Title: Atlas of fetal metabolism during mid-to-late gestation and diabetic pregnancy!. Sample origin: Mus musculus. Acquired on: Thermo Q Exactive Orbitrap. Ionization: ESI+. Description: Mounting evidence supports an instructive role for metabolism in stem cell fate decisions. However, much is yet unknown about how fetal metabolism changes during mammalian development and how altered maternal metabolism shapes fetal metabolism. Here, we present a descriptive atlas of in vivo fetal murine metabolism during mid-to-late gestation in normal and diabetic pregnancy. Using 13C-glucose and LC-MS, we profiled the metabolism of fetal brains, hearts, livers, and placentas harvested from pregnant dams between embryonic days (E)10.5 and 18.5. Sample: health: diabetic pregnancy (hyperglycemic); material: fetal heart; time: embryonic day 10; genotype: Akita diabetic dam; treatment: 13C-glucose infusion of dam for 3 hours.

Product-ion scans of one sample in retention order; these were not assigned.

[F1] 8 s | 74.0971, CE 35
74.097 | 100
74.061 | 4
74.113 | 2

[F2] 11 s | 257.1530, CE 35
212.095 | 100
194.137 | 2
212.175 | 1
90.092 | 1
240.143 | 1
212.007 | 1

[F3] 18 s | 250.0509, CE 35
160.968 | 100
250.051 | 62
128.651 | 48
228.544 | 47
69.650 | 44
67.201 | 38

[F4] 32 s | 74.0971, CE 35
74.097 | 100
63.932 | 2
60.272 | 1

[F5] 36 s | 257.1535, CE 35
212.095 | 100
194.138 | 5
194.119 | 4
72.082 | 2
101.090 | 1
183.149 | 1
138.976 | 1
119.055 | 1
53.987 | 1

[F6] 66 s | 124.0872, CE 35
124.087 | 100
101.132 | 2

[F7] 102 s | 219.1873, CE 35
219.188 | 100
219.272 | 1
219.142 | 1
219.223 | 1
219.092 | 1

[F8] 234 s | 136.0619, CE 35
136.062 | 100
119.036 | 1

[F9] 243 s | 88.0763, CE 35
72.082 | 100
64.872 | 13
64.868 | 11
59.050 | 10

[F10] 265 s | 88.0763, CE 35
72.082 | 100
74.051 | 14
84.634 | 12
63.860 | 11
67.468 | 11
77.934 | 11

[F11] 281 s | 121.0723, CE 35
61.040 | 100

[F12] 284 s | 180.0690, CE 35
155.046 | 100
137.034 | 87
100.076 | 53
129.153 | 52
159.043 | 50
164.071 | 48
64.917 | 47

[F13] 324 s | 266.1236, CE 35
136.062 | 100
152.057 | 45
91.288 | 30
122.082 | 17
120.786 | 15
86.619 | 14
174.725 | 14
162.341 | 14
69.601 | 11

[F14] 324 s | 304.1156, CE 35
104.071 | 100
86.061 | 20
104.042 | 2
104.096 | 1

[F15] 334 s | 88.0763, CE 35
72.082 | 100
77.745 | 12
60.388 | 11
60.295 | 10
55.442 | 10

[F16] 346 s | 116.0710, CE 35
70.066 | 100
116.071 | 44

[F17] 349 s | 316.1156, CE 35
116.071 | 100
70.066 | 15
116.038 | 2

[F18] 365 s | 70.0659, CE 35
70.066 | 100
68.050 | 1

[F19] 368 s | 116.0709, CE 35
70.066 | 100
116.071 | 46

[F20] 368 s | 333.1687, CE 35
212.095 | 100
212.183 | 1
212.018 | 1

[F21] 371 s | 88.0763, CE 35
72.082 | 100
84.200 | 11
78.210 | 10
86.075 | 10
67.489 | 9

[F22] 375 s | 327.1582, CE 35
212.095 | 100
90.092 | 1
212.176 | 1
212.128 | 1

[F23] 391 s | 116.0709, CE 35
70.066 | 100
116.071 | 47

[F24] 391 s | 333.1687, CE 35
212.095 | 100
212.015 | 1

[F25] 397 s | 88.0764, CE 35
72.082 | 100
80.788 | 19
65.757 | 16
67.528 | 16
66.250 | 15

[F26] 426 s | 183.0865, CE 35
166.053 | 100
86.097 | 81
125.000 | 62
121.101 | 57
137.999 | 53
140.046 | 52
123.012 | 49
111.056 | 43
128.087 | 40
62.922 | 31
61.016 | 30

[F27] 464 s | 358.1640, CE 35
212.095 | 100
212.018 | 1

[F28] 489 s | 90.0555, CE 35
72.081 | 100
90.056 | 45

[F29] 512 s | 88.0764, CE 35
72.082 | 100
85.770 | 19
54.222 | 18
63.069 | 17
77.295 | 16
73.873 | 16
67.177 | 15

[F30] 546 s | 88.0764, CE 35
72.082 | 100
73.066 | 20
58.901 | 15
52.009 | 11

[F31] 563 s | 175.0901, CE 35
115.087 | 100
158.081 | 76
89.026 | 62
88.022 | 60

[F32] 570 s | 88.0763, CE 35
72.082 | 100
66.303 | 23
71.483 | 20

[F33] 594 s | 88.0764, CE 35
72.082 | 100
69.354 | 19
59.041 | 17
73.042 | 17
55.237 | 17

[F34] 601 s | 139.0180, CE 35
56.966 | 100
97.992 | 16
116.002 | 15
134.013 | 9

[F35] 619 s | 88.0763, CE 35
72.082 | 100
78.882 | 23
81.883 | 21

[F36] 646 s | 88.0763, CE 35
72.081 | 100
68.827 | 18
60.865 | 17
50.268 | 16
66.701 | 15

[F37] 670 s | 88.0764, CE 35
72.082 | 100
85.799 | 16
51.895 | 14

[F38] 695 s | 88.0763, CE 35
72.081 | 100
66.805 | 18
75.304 | 17

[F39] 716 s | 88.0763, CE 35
72.082 | 100
64.615 | 20
79.568 | 19
50.382 | 17
53.404 | 14

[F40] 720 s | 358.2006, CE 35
212.095 | 100
90.092 | 1

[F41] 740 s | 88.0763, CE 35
72.082 | 100
80.518 | 17

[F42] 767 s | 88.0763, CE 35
72.082 | 100
82.331 | 18
63.407 | 15

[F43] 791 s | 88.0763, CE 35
72.082 | 100
79.079 | 18
81.594 | 16

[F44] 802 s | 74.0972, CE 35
74.097 | 100
62.420 | 2
67.082 | 1
54.375 | 1
55.731 | 1

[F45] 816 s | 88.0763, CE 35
72.082 | 100
78.797 | 20
67.630 | 15
52.369 | 15

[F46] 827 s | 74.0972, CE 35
74.097 | 100
52.895 | 1
67.975 | 1
50.815 | 1
54.868 | 1

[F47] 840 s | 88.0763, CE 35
72.081 | 100
73.912 | 20
52.626 | 17
60.251 | 16
60.310 | 15

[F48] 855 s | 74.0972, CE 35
74.097 | 100
65.507 | 2
64.683 | 1
64.343 | 1

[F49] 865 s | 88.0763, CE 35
72.082 | 100
73.085 | 47
66.093 | 30
51.117 | 27
61.571 | 25

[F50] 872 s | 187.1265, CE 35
128.954 | 100
88.022 | 34
187.127 | 21
83.086 | 8
164.046 | 6

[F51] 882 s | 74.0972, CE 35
74.097 | 100
57.046 | 2
58.309 | 1
68.724 | 1
53.838 | 1
66.616 | 1

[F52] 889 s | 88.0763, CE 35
72.082 | 100
73.085 | 55
79.953 | 20
65.804 | 18
61.266 | 18
51.505 | 17
59.267 | 16
56.574 | 16
57.167 | 16
51.538 | 16

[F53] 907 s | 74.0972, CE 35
74.097 | 100
57.046 | 2
55.709 | 1
56.125 | 1

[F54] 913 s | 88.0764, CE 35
88.076 | 100
70.066 | 21
59.060 | 2
56.996 | 2

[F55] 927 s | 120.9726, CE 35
116.795 | 100
86.710 | 97
54.335 | 91
101.825 | 85
50.850 | 78

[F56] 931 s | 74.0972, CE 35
74.097 | 100
62.954 | 1
58.887 | 1

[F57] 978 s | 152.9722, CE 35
128.954 | 100
112.981 | 10
86.401 | 3
137.378 | 3
107.682 | 2
80.279 | 2
72.733 | 2
50.519 | 2

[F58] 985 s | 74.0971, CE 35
74.097 | 100
70.093 | 1
64.052 | 1

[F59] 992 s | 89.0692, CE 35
72.082 | 100
72.045 | 3
69.987 | 1

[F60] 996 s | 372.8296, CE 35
160.902 | 100
144.928 | 35
176.876 | 30
330.100 | 5

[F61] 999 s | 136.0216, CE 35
136.022 | 100
119.857 | 4
61.013 | 3

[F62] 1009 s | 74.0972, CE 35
74.097 | 100
53.017 | 2
62.739 | 1

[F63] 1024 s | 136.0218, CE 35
136.022 | 100
91.055 | 7
